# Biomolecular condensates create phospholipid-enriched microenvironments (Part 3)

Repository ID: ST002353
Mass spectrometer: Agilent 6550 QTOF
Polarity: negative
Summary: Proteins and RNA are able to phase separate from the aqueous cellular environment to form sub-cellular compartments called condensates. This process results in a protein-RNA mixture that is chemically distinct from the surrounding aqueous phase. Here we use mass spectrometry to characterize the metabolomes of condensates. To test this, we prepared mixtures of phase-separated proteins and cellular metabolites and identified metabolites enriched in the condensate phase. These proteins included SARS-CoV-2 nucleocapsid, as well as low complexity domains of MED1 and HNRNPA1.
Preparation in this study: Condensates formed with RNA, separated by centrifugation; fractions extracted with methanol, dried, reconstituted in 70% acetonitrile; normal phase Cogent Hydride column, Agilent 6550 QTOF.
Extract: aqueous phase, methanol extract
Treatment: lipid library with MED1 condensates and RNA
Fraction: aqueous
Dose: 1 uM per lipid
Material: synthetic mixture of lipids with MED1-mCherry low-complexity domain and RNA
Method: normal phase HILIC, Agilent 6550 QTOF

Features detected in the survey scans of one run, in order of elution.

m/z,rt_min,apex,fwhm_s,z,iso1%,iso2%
281.068,9.00,8.0e3,25,-,-,-
285.996,9.00,7.6e3,9,-,-,-
188.017,9.00,7.0e3,10,-,-,-
403.172,9.00,6.8e3,9,-,-,-
531.016,9.00,6.6e3,8,-,-,-
94.981,9.01,3.0e4,89,-,-,-
403.016,9.01,2.4e4,24,1,33,-
118.993,9.01,2.2e4,81,-,-,-
247.940,9.01,2.1e4,69,-,-,-
157.001,9.01,1.8e4,70,-,-,-
210.006,9.01,1.4e4,22,-,-,-
270.991,9.01,1.3e4,44,-,-,-
323.071,9.01,1.1e4,12,-,-,-
212.980,9.01,9.8e3,17,-,-,-
138.020,9.01,9.3e3,25,-,-,-
329.017,9.01,9.3e3,14,-,-,-
325.310,9.01,9.2e3,27,-,-,-
468.023,9.01,8.5e3,24,-,-,-
289.001,9.01,7.6e3,13,-,-,-
113.926,9.01,7.4e3,14,-,-,-
314.016,9.01,6.9e3,17,-,-,-
86.025,9.01,6.8e3,8,-,-,-
239.027,9.01,6.7e3,6,-,-,-
457.015,9.01,6.6e3,16,-,-,-
129.020,9.01,6.5e3,9,-,-,-
499.019,9.01,6.4e3,13,-,-,-
272.020,9.01,6.1e3,12,-,-,-
185.057,9.03,3.0e4,18,-,-,-
317.029,9.03,1.2e4,13,-,-,-
141.067,9.03,1.1e4,16,-,-,-
191.003,9.03,1.1e4,34,-,-,-
296.922,9.03,9.8e3,23,-,-,-
980.018,9.03,9.8e3,50,-,-,-
267.233,9.03,8.6e3,26,-,-,-
497.154,9.03,7.4e3,9,-,-,-
167.019,9.03,6.6e3,12,-,-,-
284.941,9.05,1.2e4,50,-,-,-
166.017,9.05,1.1e4,19,-,-,-
270.252,9.05,9.8e3,51,-,-,-
363.012,9.05,9.4e3,8,-,-,-
170.013,9.05,8.4e3,13,-,-,-
177.936,9.05,8.1e3,13,-,-,-
264.020,9.05,7.4e3,13,-,-,-
288.010,9.05,7.3e3,13,-,-,-
407.020,9.05,6.4e3,9,-,-,-
703.009,9.06,1.3e4,11,-,-,-
333.025,9.06,1.1e4,33,-,-,-
707.013,9.06,9.2e3,13,-,-,-
722.996,9.06,8.5e3,7,-,-,-
645.067,9.06,7.9e3,9,-,-,-
491.012,9.06,7.1e3,23,-,-,-
481.014,9.06,7.0e3,10,-,-,-
437.016,9.06,6.8e3,18,-,-,-
195.906,9.08,2.4e4,73,-,-,-
266.931,9.08,2.1e4,52,-,-,-
705.011,9.08,9.4e3,8,-,-,-
269.006,9.08,8.6e3,19,-,-,-
224.021,9.08,6.9e3,14,-,-,-
443.014,9.08,6.7e3,13,-,-,-
401.018,9.08,6.7e3,9,-,-,-
370.000,9.10,1.8e4,9,-,-,-
370.057,9.10,1.4e4,26,-,-,-
190.999,9.10,1.3e4,7,-,-,-
207.005,9.10,1.0e4,50,-,-,-
323.524,9.10,8.5e3,11,-,-,-
254.011,9.10,6.8e3,5,-,-,-
253.914,9.11,3.6e4,52,-,-,-
464.976,9.11,2.3e4,12,-,-,-
699.009,9.11,2.1e4,10,1,45,78
610.069,9.11,1.2e4,8,-,-,-
720.995,9.11,1.1e4,8,-,-,-
192.911,9.11,9.0e3,23,-,-,-
231.002,9.11,8.3e3,13,-,-,-
1067.004,9.11,8.1e3,6,-,-,-
139.014,9.11,7.9e3,19,-,-,-
740.977,9.11,7.6e3,7,-,-,-
378.013,9.11,7.2e3,7,-,-,-
612.059,9.11,7.0e3,4,-,-,-
365.011,9.11,6.4e3,9,-,-,-
716.996,9.13,3.1e4,11,1,47,92
173.958,9.13,2.8e4,71,-,-,-
1035.994,9.13,1.4e4,52,-,-,-
302.009,9.13,1.1e4,15,-,-,-
755.057,9.13,9.8e3,7,-,-,-
216.995,9.13,8.9e3,13,-,-,-
376.024,9.13,8.6e3,9,-,-,-
738.979,9.13,8.2e3,6,-,-,-
632.069,9.13,8.0e3,9,-,-,-
187.026,9.13,7.0e3,18,-,-,-
493.015,9.13,6.8e3,18,-,-,-
383.015,9.13,6.7e3,20,-,-,-
253.144,9.15,2.0e4,70,-,-,-
215.014,9.15,1.7e4,53,-,-,-
157.088,9.15,1.3e4,47,-,-,-
892.961,9.15,1.3e4,12,-,-,-
520.974,9.15,1.2e4,10,-,-,-
753.061,9.15,1.1e4,7,-,-,-
202.946,9.15,9.8e3,24,-,-,-
431.012,9.15,8.6e3,8,-,-,-
738.988,9.15,8.5e3,7,-,-,-
469.009,9.15,8.3e3,14,-,-,-
384.999,9.15,8.0e3,10,-,-,-
528.955,9.15,7.5e3,6,-,-,-
167.019,9.15,7.1e3,5,-,-,-
41.998,9.15,6.8e3,13,-,-,-
369.060,9.16,3.7e4,25,-,-,-
890.962,9.16,1.4e4,12,-,-,-
191.018,9.16,1.2e4,7,-,-,-
343.011,9.16,9.9e3,7,-,-,-
517.031,9.16,7.1e3,23,-,-,-
258.014,9.16,6.9e3,11,-,-,-
397.010,9.16,6.4e3,6,-,-,-
416.019,9.16,6.4e3,8,-,-,-
323.023,9.18,2.6e4,36,-,-,-
419.033,9.18,1.9e4,42,-,-,-
304.077,9.18,1.2e4,11,-,-,-
297.160,9.18,9.0e3,25,-,-,-
181.026,9.18,7.8e3,10,-,-,-
289.005,9.18,7.4e3,6,-,-,-
379.013,9.18,6.1e3,7,-,-,-
247.057,9.20,3.1e4,12,-,-,-
546.953,9.20,1.1e4,12,-,-,-
447.025,9.20,1.1e4,26,-,-,-
358.054,9.20,1.1e4,26,-,-,-
393.267,9.20,1.0e4,51,-,-,-
393.014,9.20,1.0e4,19,-,-,-
115.041,9.20,7.8e3,5,-,-,-
522.998,9.20,7.0e3,6,-,-,-
454.000,9.21,2.4e4,25,-,-,-
213.186,9.21,2.2e4,72,-,-,-
248.081,9.21,2.0e4,29,2,31,-
234.996,9.21,1.7e4,9,-,-,-
338.010,9.21,1.5e4,23,-,-,-
281.102,9.21,1.4e4,56,-,-,-
620.927,9.21,1.3e4,9,-,-,-
258.921,9.21,1.3e4,25,-,-,-
413.021,9.21,1.2e4,27,-,-,-
238.984,9.21,1.1e4,52,-,-,-
343.016,9.21,1.1e4,26,-,-,-
279.195,9.21,1.1e4,27,-,-,-
197.020,9.21,8.5e3,5,-,-,-
298.028,9.21,8.2e3,5,-,-,-
285.997,9.21,8.2e3,6,-,-,-
268.014,9.21,7.9e3,11,-,-,-
622.924,9.21,7.9e3,6,-,-,-
327.180,9.21,7.9e3,6,-,-,-
341.096,9.21,7.6e3,5,-,-,-
339.013,9.21,7.5e3,6,-,-,-
287.013,9.21,7.4e3,5,-,-,-
154.948,9.23,3.1e4,88,-,-,-
493.076,9.23,2.6e4,10,1,33,-
350.914,9.23,2.6e4,20,1,30,-
290.005,9.23,1.9e4,19,-,-,-
287.088,9.23,1.9e4,12,-,-,-
317.035,9.23,1.8e4,17,-,-,-
260.089,9.23,1.8e4,8,-,-,-
352.858,9.23,1.7e4,8,-,-,-
353.212,9.23,1.6e4,12,-,-,-
153.056,9.23,1.6e4,64,-,-,-
333.032,9.23,1.6e4,11,-,-,-
497.152,9.23,1.4e4,7,-,-,-
295.158,9.23,1.4e4,49,-,-,-
307.156,9.23,1.4e4,45,-,-,-
231.175,9.23,1.4e4,51,-,-,-
272.885,9.23,1.4e4,25,-,-,-
201.051,9.23,1.3e4,6,-,-,-
306.908,9.23,1.3e4,27,-,-,-
335.901,9.23,1.3e4,10,-,-,-
474.842,9.23,1.2e4,5,-,-,-
185.117,9.23,1.0e4,51,-,-,-
655.420,9.23,1.0e4,52,-,-,-
282.029,9.23,9.4e3,17,-,-,-
269.213,9.23,9.4e3,14,-,-,-
349.919,9.23,9.3e3,11,-,-,-
598.946,9.23,8.6e3,7,-,-,-
352.217,9.25,3.6e4,90,-,-,-
186.974,9.25,3.4e4,85,-,-,-
208.935,9.25,3.2e4,7,-,-,-
275.050,9.25,2.7e4,25,-,-,-
430.835,9.25,2.5e4,8,-,-,-
345.042,9.25,2.5e4,13,-,-,-
304.115,9.25,2.3e4,30,-,-,-
253.003,9.25,2.2e4,12,-,-,-
419.173,9.25,2.1e4,40,-,-,-
275.165,9.25,2.0e4,70,-,-,-
210.932,9.25,1.6e4,5,-,-,-
467.140,9.25,1.5e4,8,-,-,-
435.082,9.25,1.5e4,60,-,-,-
34.968,9.25,1.3e4,10,-,-,-
332.026,9.25,1.2e4,5,-,-,-
396.865,9.25,1.2e4,5,-,-,-
324.918,9.25,1.2e4,26,-,-,-
270.990,9.25,1.1e4,10,-,-,-
412.826,9.25,1.1e4,5,-,-,-
508.045,9.25,8.8e3,22,-,-,-
242.221,9.25,8.0e3,25,-,-,-
387.023,9.26,3.0e4,34,-,-,-
156.003,9.26,2.4e4,73,-,-,-
306.962,9.26,2.3e4,69,-,-,-
247.093,9.26,2.2e4,25,-,-,-
